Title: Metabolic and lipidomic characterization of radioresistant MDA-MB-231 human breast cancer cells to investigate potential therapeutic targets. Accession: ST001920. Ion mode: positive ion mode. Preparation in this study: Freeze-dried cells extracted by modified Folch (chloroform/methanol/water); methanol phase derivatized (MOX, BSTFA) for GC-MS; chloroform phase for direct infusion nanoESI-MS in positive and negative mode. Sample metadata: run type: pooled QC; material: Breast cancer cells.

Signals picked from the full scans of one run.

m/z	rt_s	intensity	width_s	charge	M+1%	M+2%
813.7	17	1.7e4	5	-	-	-
774.4	17	2.2e4	8	-	-	-
797.1	17	2.0e4	13	-	-	-
747.4	17	1.8e4	7	-	-	-
895.8	18	3.0e4	11	-	-	-
595.9	18	2.3e4	3	-	-	-
834.1	18	2.1e4	8	1	77	-
842.8	18	2.0e4	1	-	-	-
783.9	18	2.0e4	5	-	-	-
484.7	18	1.8e4	2	-	-	-
592.1	18	1.8e4	2	-	-	-
537.1	18	1.7e4	4	-	-	-
805.2	18	3.3e4	8	-	-	-
808.6	18	2.5e4	8	-	-	-
615.1	18	2.4e4	2	-	-	-
608.8	18	3.4e4	6	-	-	-
762.1	18	3.2e4	3	-	-	-
804.8	18	3.2e4	7	-	-	-
896.1	18	2.8e4	14	-	-	-
768.5	18	2.5e4	6	-	-	-
782.7	18	2.4e4	4	-	-	-
812.5	18	2.2e4	3	-	-	-
985.2	18	2.2e4	6	-	-	-
703.5	18	2.1e4	5	-	-	-
810.5	18	1.9e4	5	-	-	-
806.5	18	1.8e4	7	-	-	-
627.8	18	1.7e4	5	-	-	-
816.2	18	2.8e4	7	-	-	-
627.1	18	2.3e4	8	1	48	-
576.5	18	3.1e4	4	-	-	-
746.5	18	2.8e4	5	-	-	-
624.9	18	2.6e4	10	-	-	-
796.4	18	2.2e4	12	-	-	-
798.9	18	2.1e4	1	-	-	-
831.6	18	2.2e4	3	-	-	-
1040.2	18	2.1e4	1	-	-	-
775.1	18	2.1e4	1	-	-	-
609.9	18	3.3e4	6	-	-	-
592.6	18	2.6e4	8	-	-	-
578.9	18	3.3e4	6	-	-	-
564.1	18	2.1e4	13	-	-	-
625.0	18	2.1e4	13	-	-	-
537.1	18	1.7e4	2	-	-	-
766.4	18	1.7e4	10	-	-	-
778.2	19	1.8e4	9	-	-	-
484.9	19	1.7e4	7	-	-	-
563.9	19	2.0e4	6	-	-	-
759.9	19	3.1e4	3	-	-	-
508.7	19	2.6e4	6	-	-	-
613.3	19	2.2e4	3	-	-	-
683.8	19	2.1e4	5	-	-	-
921.4	19	1.8e4	3	-	-	-
592.9	19	3.4e4	7	-	-	-
758.9	19	3.4e4	4	-	-	-
772.6	19	2.4e4	7	-	-	-
822.6	19	2.3e4	15	-	-	-
579.9	19	2.1e4	9	-	-	-
631.0	19	1.9e4	12	-	-	-
622.8	19	1.8e4	5	-	-	-
616.7	19	1.8e4	8	-	-	-
607.5	19	1.7e4	2	-	-	-
758.6	19	3.5e4	13	-	-	-
611.2	19	2.9e4	4	-	-	-
734.5	19	2.7e4	7	-	-	-
1169.5	19	2.3e4	3	-	-	-
1034.5	19	2.3e4	4	-	-	-
744.4	19	2.0e4	6	-	-	-
598.4	19	1.9e4	2	-	-	-
986.0	19	1.9e4	2	-	-	-
1036.1	19	2.5e4	3	-	-	-
532.4	19	2.5e4	3	-	-	-
596.1	19	2.3e4	4	-	-	-
537.4	19	1.7e4	3	-	-	-
615.0	19	2.7e4	7	-	-	-
706.5	19	2.1e4	16	-	-	-
585.1	19	1.9e4	5	-	-	-
593.7	19	2.0e4	5	-	-	-
707.4	19	1.8e4	8	-	-	-
792.3	19	1.7e4	8	1	77	-
1014.3	20	3.1e4	9	-	-	-
1039.5	20	2.1e4	10	1	65	-
684.3	20	1.9e4	2	-	-	-
687.2	20	1.9e4	14	-	-	-
735.6	20	1.8e4	1	-	-	-
1040.3	20	1.7e4	4	-	-	-
563.4	20	3.5e4	1	-	-	-
609.9	20	3.3e4	7	-	-	-
814.6	20	2.3e4	6	-	-	-
783.6	20	2.1e4	4	-	-	-
824.5	20	1.9e4	3	1	84	-
716.7	20	1.7e4	2	-	-	-
600.5	20	1.7e4	18	-	-	-
594.5	20	3.1e4	4	-	-	-
759.6	20	2.9e4	5	-	-	-
703.4	20	2.1e4	6	1	69	-
810.2	20	1.9e4	10	-	-	-
721.8	20	1.7e4	1	-	-	-
576.2	20	2.8e4	10	-	-	-
833.0	20	2.6e4	8	-	-	-
1036.6	20	2.3e4	5	-	-	-
